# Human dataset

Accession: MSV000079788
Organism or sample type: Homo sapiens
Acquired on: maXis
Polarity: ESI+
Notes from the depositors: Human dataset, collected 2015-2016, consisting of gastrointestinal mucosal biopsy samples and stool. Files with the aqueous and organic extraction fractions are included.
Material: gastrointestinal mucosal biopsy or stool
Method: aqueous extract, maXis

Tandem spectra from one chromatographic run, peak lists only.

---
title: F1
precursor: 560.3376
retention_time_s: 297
mz: [102.068,103.055,110.071,120.081,124.078,129.102,131.073,133.085,136.075,146.093,155.079,155.102,156.076,177.111,183.113,185.090,187.145,213.090,216.100,254.143,314.175,375.207]
intensity: [50,25,53,58,25,100,23,92,29,21,39,40,28,49,21,30,24,25,31,26,23,22]

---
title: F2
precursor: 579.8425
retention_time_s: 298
mz: [102.067,111.077,120.079,124.078,129.101,133.085,136.074,144.076,146.093,155.079,155.098,173.092,173.126,177.112,188.102,200.135,201.121,213.086,217.136,221.135,265.169,341.196]
intensity: [29,20,17,17,72,100,33,33,18,18,22,21,20,61,24,30,20,27,26,23,18,20]

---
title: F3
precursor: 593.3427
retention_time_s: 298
mz: [102.066,120.078,124.081,129.100,133.085,136.075,144.075,146.092,155.095,166.088,171.108,177.111,178.116,187.102,188.103,201.125,213.086,215.101,221.137,227.098,240.130,244.094]
intensity: [17,18,9,20,100,17,39,14,22,22,10,73,16,10,13,20,12,10,17,9,10,11]

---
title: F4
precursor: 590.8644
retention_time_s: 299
mz: [102.067,120.079,124.082,129.101,131.070,133.085,136.075,144.076,146.093,155.085,155.098,159.090,166.088,175.096,177.111,199.125,200.105,201.125,213.088,221.138,229.115,567.318]
intensity: [17,13,17,26,7,100,11,17,12,11,15,9,21,6,72,6,7,10,8,17,7,6]

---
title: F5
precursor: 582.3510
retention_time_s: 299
mz: [102.066,110.069,117.087,120.079,124.078,129.100,133.085,136.076,146.092,155.098,159.091,177.113,178.114,183.113,185.091,199.109,201.123,213.086,214.116,240.134,244.131,298.102]
intensity: [43,13,14,29,26,39,100,16,14,37,12,31,12,13,10,17,17,14,10,11,11,10]

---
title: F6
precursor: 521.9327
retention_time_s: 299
mz: [104.053,108.044,126.058,129.102,159.076,171.075,173.128,174.058,175.121,191.085,201.069,201.122,219.078,229.122,247.072,289.158,316.095,316.148,344.145,402.245,431.176,446.269]
intensity: [45,17,17,57,15,67,83,25,31,19,34,33,100,29,51,15,20,20,23,24,27,27]

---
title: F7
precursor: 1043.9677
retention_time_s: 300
mz: [120.079,129.066,175.119,230.077,243.109,358.134,462.266,469.165,473.159,549.297,583.208,601.215,602.228,620.336,731.255,735.363,802.307,819.322,918.395,919.397,935.445,1043.968]
intensity: [47,37,60,69,39,63,38,41,82,48,36,51,39,43,36,43,43,48,60,51,39,100]

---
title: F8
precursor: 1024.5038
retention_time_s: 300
mz: [120.078,175.117,230.081,288.205,302.099,341.105,416.139,446.267,544.194,587.265,617.369,659.219,744.313,772.304,787.437,843.342,858.473,859.465,956.424,1005.543,1006.549,1024.510]
intensity: [18,21,23,23,20,25,21,23,37,17,18,36,17,35,35,46,38,31,30,24,23,100]

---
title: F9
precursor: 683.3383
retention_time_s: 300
mz: [110.072,120.081,129.102,136.077,159.074,159.090,172.069,175.118,187.071,201.122,207.113,213.087,219.111,229.116,230.075,254.148,288.204,358.134,446.269,616.375,617.383,642.203]
intensity: [35,100,60,36,43,33,34,51,26,24,71,39,35,37,25,36,24,38,64,34,34,39]

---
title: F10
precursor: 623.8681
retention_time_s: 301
mz: [393.969,455.985,475.992,477.989,540.005,558.015,622.030]
intensity: [3,2,3,4,11,4,100]

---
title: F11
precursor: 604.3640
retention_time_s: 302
mz: [102.067,104.054,111.073,115.074,120.079,124.079,129.102,133.086,136.076,144.079,146.092,155.099,159.098,168.105,173.124,177.110,183.113,197.130,201.121,204.133,389.214,488.284]
intensity: [42,9,10,11,20,25,36,100,18,13,17,24,11,14,10,39,9,9,9,10,15,11]

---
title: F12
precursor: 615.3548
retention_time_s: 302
mz: [102.065,120.080,124.079,129.101,131.068,133.086,134.088,144.076,146.092,155.097,159.090,166.089,175.095,175.120,177.111,186.086,188.100,199.119,201.119,221.136,251.122,446.259]
intensity: [17,18,18,23,10,100,12,39,14,15,11,29,11,11,78,10,16,13,9,27,11,9]

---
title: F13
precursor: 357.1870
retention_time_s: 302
mz: [107.048,109.028,121.103,124.025,127.087,158.901,159.022,160.995,162.018,180.884,203.076,219.025,219.081,240.108,241.057,261.040,271.151,272.169,290.087,290.138,298.002,357.186]
intensity: [4,6,6,5,5,4,4,4,4,4,5,4,4,5,4,4,11,4,4,5,4,100]

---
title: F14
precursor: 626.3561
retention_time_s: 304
mz: [102.068,110.074,124.082,129.103,133.087,136.077,144.079,146.094,159.098,177.114,221.139,229.125,475.992,478.997,480.005,540.014,541.014,542.017,622.034,623.039,624.039,626.359]
intensity: [5,5,7,6,21,6,5,5,5,11,7,4,3,4,4,5,13,6,10,100,40,54]

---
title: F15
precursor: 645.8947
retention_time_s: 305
mz: [102.067,110.073,111.072,120.083,122.063,124.082,129.105,133.088,134.092,144.079,146.096,155.100,159.094,166.093,177.116,188.107,201.124,210.120,213.091,221.144,265.166,375.209]
intensity: [13,11,11,13,17,15,25,100,12,95,17,17,10,46,74,25,20,10,13,24,16,13]

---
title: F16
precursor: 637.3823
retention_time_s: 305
mz: [102.068,120.082,124.081,129.105,131.074,133.088,136.078,144.079,155.103,166.092,175.105,177.114,178.116,187.111,213.093,221.142,226.119,226.157,229.123,237.135,265.168,613.353]
intensity: [16,9,15,28,10,100,12,34,27,47,7,66,19,9,7,21,8,11,11,7,9,9]

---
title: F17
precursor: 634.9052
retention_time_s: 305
mz: [102.070,120.082,124.083,129.104,133.088,134.092,136.077,144.079,146.096,155.102,159.098,166.063,166.091,175.099,175.123,177.116,178.119,199.127,201.123,213.091,221.143,226.123]
intensity: [16,10,21,21,100,11,11,37,18,19,9,8,21,8,13,59,8,11,13,18,30,9]

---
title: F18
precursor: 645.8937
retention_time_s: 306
mz: [102.069,110.073,120.081,124.081,129.105,130.088,133.088,136.077,144.078,159.100,166.092,177.114,178.115,186.128,188.106,199.095,200.143,201.125,222.144,229.163,309.199,373.194]
intensity: [16,14,18,21,75,13,100,21,51,15,41,80,14,13,16,14,12,19,14,13,12,13]

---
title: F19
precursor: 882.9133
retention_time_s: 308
mz: [158.048,203.071,231.066,250.128,256.171,273.078,388.107,389.109,438.193,455.188,473.198,501.194,502.197,572.232,573.236,582.250,643.271,644.274,696.295,756.357,811.324,855.427]
intensity: [15,9,32,13,13,28,100,17,13,10,34,77,23,95,23,12,66,22,14,20,21,10]

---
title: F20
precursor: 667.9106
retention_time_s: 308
mz: [102.069,120.082,124.081,129.105,133.089,144.080,159.093,166.093,175.101,177.116,178.119,185.095,188.107,210.121,213.094,221.143,232.134,265.171,287.154,342.179,622.040,659.372]
intensity: [20,12,12,24,100,84,18,42,20,77,14,11,34,19,13,28,14,15,15,12,66,12]

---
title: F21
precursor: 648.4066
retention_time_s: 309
mz: [102.069,110.073,120.084,124.083,129.106,131.071,133.089,136.078,144.077,146.096,155.103,159.096,175.124,177.115,183.153,201.130,211.150,213.089,226.160,229.162,245.088,355.206]
intensity: [38,14,28,40,29,20,100,18,18,25,57,22,16,69,14,21,19,16,15,16,14,15]

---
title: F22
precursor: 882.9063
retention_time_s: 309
mz: [158.047,203.069,231.064,250.124,256.170,273.075,360.108,388.104,389.106,438.189,473.194,501.189,502.193,572.228,573.229,582.245,643.266,644.265,696.290,756.352,811.316,855.421]
intensity: [23,15,35,16,12,24,12,100,14,14,38,95,22,90,22,11,61,22,12,24,25,12]

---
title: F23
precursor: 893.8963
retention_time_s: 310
mz: [110.073,129.104,136.077,141.105,147.114,158.046,203.104,226.119,231.063,250.125,270.150,273.077,324.082,370.098,388.103,395.205,473.195,501.188,572.226,602.261,643.262,893.898]
intensity: [14,36,32,19,21,32,24,15,33,28,18,24,16,15,75,14,33,51,30,17,28,100]

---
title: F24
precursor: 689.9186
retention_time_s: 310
mz: [89.061,102.069,110.073,120.082,129.104,131.071,133.087,134.091,136.078,144.078,155.101,166.093,173.130,175.097,177.113,178.118,188.106,210.121,221.140,232.134,507.283,639.361]
intensity: [7,13,6,10,23,9,100,7,13,74,12,44,7,10,77,7,34,14,29,9,6,6]

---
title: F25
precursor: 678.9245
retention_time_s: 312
mz: [102.067,110.073,117.093,120.083,124.080,129.105,133.087,136.076,144.078,155.097,166.089,177.114,178.117,185.092,188.104,199.121,213.086,221.141,226.121,226.158,249.124,258.145]
intensity: [17,12,10,34,13,43,100,16,35,22,12,69,11,12,26,14,12,18,14,12,11,17]

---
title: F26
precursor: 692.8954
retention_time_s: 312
mz: [102.069,110.072,120.080,124.081,129.103,133.087,134.091,144.077,155.100,166.091,177.113,197.133,207.115,221.139,226.155,235.109,239.156,240.101,258.110,334.178,689.887,692.895]
intensity: [8,8,8,13,14,40,6,13,8,6,38,6,7,6,5,6,5,8,8,6,6,100]

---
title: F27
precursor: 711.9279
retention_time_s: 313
mz: [102.068,110.072,117.090,120.082,129.103,133.087,134.089,136.079,144.078,155.098,166.091,173.130,177.113,188.103,199.095,199.129,201.121,210.116,221.139,243.115,265.167,700.381]
intensity: [12,10,9,10,31,100,8,10,61,12,63,8,97,34,11,8,15,23,27,11,12,10]

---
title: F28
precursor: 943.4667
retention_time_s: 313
mz: [120.082,199.108,221.116,251.123,279.118,282.146,300.159,318.168,319.171,330.181,348.138,348.192,392.202,461.224,465.236,466.245,479.235,495.207,598.310,608.294,626.304,943.466]
intensity: [13,22,11,17,34,11,10,100,15,12,16,10,18,26,25,9,10,17,11,25,22,22]

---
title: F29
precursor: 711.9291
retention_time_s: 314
mz: [102.068,120.083,124.080,129.103,133.087,134.091,136.075,144.077,155.101,159.092,166.091,177.114,178.116,185.166,188.105,195.113,201.127,210.116,221.139,232.130,259.112,260.109]
intensity: [16,19,18,45,100,11,21,50,18,29,47,63,17,15,27,13,13,12,37,13,14,18]

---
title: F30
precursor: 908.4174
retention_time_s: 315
mz: [129.104,158.047,201.124,203.067,213.160,231.063,256.167,272.174,273.076,284.202,343.212,355.236,388.101,458.239,473.191,501.188,502.188,572.225,573.227,643.262,644.267,756.345]
intensity: [24,23,15,15,16,43,17,21,28,15,42,16,100,25,46,85,29,90,26,52,22,38]

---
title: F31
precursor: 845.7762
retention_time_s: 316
mz: [102.056,104.054,129.104,136.077,149.076,175.121,186.126,187.146,201.125,215.141,243.083,243.139,244.095,260.110,300.124,373.193,383.161,401.171,668.915,669.417,732.962,733.463]
intensity: [20,23,91,20,28,16,18,57,28,40,21,18,18,100,25,43,18,26,23,23,19,20]

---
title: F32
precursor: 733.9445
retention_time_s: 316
mz: [102.068,120.081,129.104,133.087,136.078,144.078,159.093,166.091,175.098,177.114,183.151,188.106,210.120,221.141,226.123,232.133,240.134,244.136,254.145,260.107,551.310,725.923]
intensity: [13,17,33,100,14,88,10,50,13,76,9,42,21,31,9,14,10,14,11,12,9,10]

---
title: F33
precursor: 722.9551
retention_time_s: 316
mz: [102.067,110.075,120.082,124.080,129.103,130.108,131.072,133.087,136.077,144.078,155.102,166.092,177.114,186.126,187.148,197.133,199.128,201.127,221.142,243.139,260.110,304.118]
intensity: [15,18,21,21,54,12,18,100,28,38,12,18,79,17,16,11,20,25,20,12,13,11]

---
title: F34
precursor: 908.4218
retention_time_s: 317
mz: [110.072,129.103,158.048,185.095,185.129,231.064,256.169,272.173,273.074,284.202,343.211,388.101,389.108,458.236,473.191,501.191,502.190,572.227,573.226,643.265,644.263,855.434]
intensity: [17,33,37,15,19,23,18,17,32,15,27,100,17,26,59,98,18,56,21,40,18,15]

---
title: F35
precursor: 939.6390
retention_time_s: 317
mz: [104.054,129.104,136.077,149.076,187.146,201.126,215.141,229.121,232.114,243.084,243.137,244.093,260.110,300.122,344.185,373.193,401.170,604.393,668.917,669.416,732.961,797.495]
intensity: [20,54,12,25,38,20,32,12,12,14,15,13,100,19,18,40,13,14,12,11,11,12]

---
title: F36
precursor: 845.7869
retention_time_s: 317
mz: [104.056,120.084,129.105,136.079,149.079,157.101,175.123,186.128,187.149,201.128,215.144,229.123,243.086,243.140,244.098,260.113,300.127,373.199,401.178,668.923,732.968,733.472]
intensity: [24,14,88,19,24,14,16,20,43,23,33,16,15,15,15,100,26,36,16,17,26,16]

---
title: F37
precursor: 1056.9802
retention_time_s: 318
mz: [104.055,129.106,149.077,169.138,175.123,183.117,187.150,201.127,215.144,228.173,229.124,243.142,260.113,261.116,261.168,300.128,344.194,373.199,520.267,593.336,731.455,1017.101]
intensity: [22,48,30,16,12,19,37,35,37,17,13,19,100,16,17,15,19,44,18,22,18,12]

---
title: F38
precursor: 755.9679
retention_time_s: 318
mz: [102.069,110.072,120.085,124.081,129.105,133.089,134.092,136.080,144.081,155.102,159.095,166.093,177.116,178.119,188.108,210.122,221.143,254.147,265.169,417.224,569.328,613.354]
intensity: [9,14,18,8,24,100,8,9,68,21,11,46,73,9,39,20,32,12,9,8,9,8]

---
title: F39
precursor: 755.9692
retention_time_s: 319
mz: [110.074,120.084,129.106,133.090,136.080,141.107,144.081,155.103,159.095,166.095,169.102,177.117,188.108,207.119,210.122,213.093,221.145,226.124,232.136,265.173,287.187,292.152]
intensity: [21,23,47,100,27,10,76,20,13,88,11,92,26,11,18,12,20,14,15,19,13,11]

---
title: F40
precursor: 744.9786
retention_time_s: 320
mz: [104.057,110.075,120.085,129.069,129.107,131.073,133.090,136.080,144.079,155.103,166.095,177.117,185.095,187.148,199.187,201.128,210.124,221.143,232.123,245.083,260.115,309.201]
intensity: [14,15,48,20,41,12,100,18,25,20,26,43,12,12,14,13,13,18,13,13,14,13]

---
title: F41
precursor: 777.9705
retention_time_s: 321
mz: [102.057,110.073,120.082,129.103,133.088,136.077,144.079,149.075,166.091,175.100,177.113,187.145,188.104,201.125,210.119,214.155,215.142,221.140,233.164,245.078,260.109,373.192]
intensity: [17,19,28,89,100,60,83,38,67,21,64,52,28,28,35,18,23,36,20,18,57,31]

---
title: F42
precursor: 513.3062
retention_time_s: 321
mz: [102.069,124.080,131.072,133.087,134.089,144.078,146.095,155.101,168.108,175.098,177.113,178.120,221.141,243.125,303.145,331.175,349.185,393.209,437.238,481.266,511.289,511.614]
intensity: [48,54,13,100,7,38,41,10,10,12,64,12,12,8,10,10,15,11,17,14,7,10]

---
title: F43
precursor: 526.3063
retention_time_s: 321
mz: [102.068,124.082,133.087,134.092,138.034,144.078,146.095,152.060,155.100,160.046,166.091,177.113,178.117,182.060,188.105,196.087,210.120,221.141,240.116,251.081,303.144,393.212]
intensity: [20,18,100,12,16,68,14,14,17,13,48,88,21,16,30,19,21,18,12,18,11,15]

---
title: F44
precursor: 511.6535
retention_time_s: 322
mz: [89.061,102.068,120.081,124.082,131.072,133.087,144.078,146.094,147.036,155.103,166.091,168.107,177.114,178.117,188.104,221.140,259.127,305.159,391.201,393.218,437.239,481.270]
intensity: [9,37,19,34,12,100,29,30,9,8,17,14,52,9,14,23,9,16,11,10,19,16]

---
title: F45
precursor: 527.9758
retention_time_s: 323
mz: [102.068,111.075,124.081,131.070,133.086,134.092,144.076,146.093,147.034,166.090,168.104,177.112,178.115,182.060,188.101,221.137,349.185,393.210,437.235,481.261,525.950,526.288]
intensity: [38,8,29,17,100,10,42,18,9,21,10,84,8,8,15,17,10,16,13,13,12,17]

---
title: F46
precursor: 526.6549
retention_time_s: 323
mz: [102.068,124.081,131.069,133.086,144.077,146.093,155.100,166.092,175.097,177.112,178.114,188.101,210.113,221.139,265.165,305.158,331.175,349.185,391.191,393.213,437.234,523.269]
intensity: [33,26,8,100,29,19,14,12,7,57,10,9,8,23,6,8,8,11,9,11,10,7]

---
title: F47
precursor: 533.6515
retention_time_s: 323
mz: [102.068,124.081,131.069,131.072,133.086,134.088,137.065,144.076,146.094,152.058,155.097,166.090,174.072,177.111,178.118,188.103,196.085,221.138,227.106,331.171,481.264,525.286]
intensity: [30,26,10,10,100,9,11,43,11,12,9,30,18,49,10,12,11,30,10,13,13,11]

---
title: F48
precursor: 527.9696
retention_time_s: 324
mz: [102.066,113.057,124.079,129.101,133.083,134.083,144.075,146.091,166.088,168.105,175.093,177.110,188.099,221.137,226.152,243.121,349.180,393.202,437.229,481.257,525.286,526.285]
intensity: [41,7,30,8,100,8,26,12,8,6,7,60,7,10,7,8,15,13,9,10,9,8]

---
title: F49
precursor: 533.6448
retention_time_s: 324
mz: [102.066,111.071,117.089,124.079,133.084,134.088,144.076,146.091,155.096,156.101,157.085,166.087,168.104,175.092,177.110,178.112,188.103,199.096,221.135,481.258,507.271,525.286]
intensity: [38,8,6,29,100,6,31,17,14,6,6,18,7,10,59,8,11,6,10,10,7,6]

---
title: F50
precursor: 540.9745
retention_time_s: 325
mz: [102.065,117.088,120.078,124.079,129.101,131.067,133.084,134.086,144.074,146.091,155.095,166.087,168.106,177.110,188.098,221.138,287.141,349.181,393.204,437.231,481.256,525.283]
intensity: [31,5,6,21,6,6,100,6,25,17,7,14,7,48,5,9,5,7,8,10,5,11]

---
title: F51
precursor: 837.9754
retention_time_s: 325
mz: [110.070,119.046,129.101,130.063,136.074,137.075,155.078,159.089,169.130,173.126,183.110,185.162,186.121,197.125,201.121,213.158,226.150,245.073,251.098,291.160,312.150,581.815]
intensity: [26,8,43,16,100,9,9,47,19,15,9,12,14,10,14,10,18,11,15,14,21,9]

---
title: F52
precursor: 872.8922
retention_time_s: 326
mz: [110.069,129.100,130.063,136.073,155.078,157.059,159.089,169.130,173.126,185.162,186.121,197.125,201.120,226.151,235.140,237.119,245.071,251.098,291.159,312.150,366.124,581.817]
intensity: [14,34,15,100,10,9,33,22,10,10,13,14,11,12,9,9,13,9,10,20,9,9]

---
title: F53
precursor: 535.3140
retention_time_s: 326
mz: [102.065,111.072,115.073,124.077,129.100,131.068,133.083,134.087,144.074,146.088,152.059,155.095,166.089,168.102,173.086,177.109,196.078,199.118,201.114,221.134,226.154,232.127]
intensity: [49,8,6,35,13,6,100,5,17,21,7,13,6,6,5,32,7,11,5,9,5,6]

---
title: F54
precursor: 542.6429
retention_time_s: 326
mz: [89.057,102.066,111.070,113.061,124.079,129.099,133.083,144.075,146.091,155.096,158.092,166.087,175.091,177.109,178.112,188.100,221.137,303.140,349.176,375.185,437.225,481.255]
intensity: [8,51,10,8,22,8,100,22,33,15,8,12,8,81,8,12,9,8,11,10,9,9]

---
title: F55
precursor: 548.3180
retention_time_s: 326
mz: [102.066,120.076,124.078,131.069,133.083,134.086,144.074,146.091,155.096,166.059,166.086,168.101,175.093,177.109,178.114,187.103,188.099,199.119,221.135,331.167,393.200,481.258]
intensity: [47,7,30,6,100,11,20,17,36,6,8,7,7,60,7,9,8,6,22,6,5,6]

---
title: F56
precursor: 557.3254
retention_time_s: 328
mz: [102.068,124.080,129.102,131.071,133.086,144.076,146.093,155.098,166.090,168.105,175.095,177.111,188.102,221.136,283.175,331.173,349.180,391.191,393.206,437.238,463.248,555.294]
intensity: [40,32,10,7,100,26,27,15,12,8,9,50,8,12,7,6,8,6,9,7,5,7]

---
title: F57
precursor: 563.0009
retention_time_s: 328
mz: [102.068,124.081,131.070,133.086,144.076,146.094,152.057,155.098,166.090,174.072,175.096,177.111,178.116,188.102,210.116,221.138,262.121,265.164,350.185,437.230,481.258,525.292]
intensity: [37,19,9,100,46,16,8,22,24,10,7,51,10,7,9,20,8,18,8,9,7,8]

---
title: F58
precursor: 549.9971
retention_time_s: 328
mz: [102.067,110.071,113.060,124.080,131.068,133.084,134.089,144.072,146.094,155.099,155.119,156.078,157.095,159.102,166.090,168.108,177.112,178.115,187.110,221.138,232.125,446.209]
intensity: [79,9,7,34,9,100,8,7,17,19,6,6,6,7,10,9,64,8,6,10,9,6]

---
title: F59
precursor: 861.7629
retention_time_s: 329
mz: [110.071,120.080,129.101,133.085,136.075,147.112,166.089,181.103,209.102,230.150,248.159,266.123,282.143,337.196,349.205,365.192,408.235,436.229,446.260,447.265,493.251,861.759]
intensity: [100,54,54,21,18,40,18,35,35,24,63,20,25,75,21,54,32,42,84,23,18,91]

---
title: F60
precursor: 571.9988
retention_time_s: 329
mz: [102.068,115.075,117.090,124.081,133.085,134.089,144.076,146.094,155.097,166.090,168.106,177.112,188.102,190.120,199.122,221.138,265.163,375.198,481.261,569.313,569.980,570.310]
intensity: [25,7,11,23,100,11,27,23,13,19,9,63,10,7,15,14,10,10,9,7,7,8]
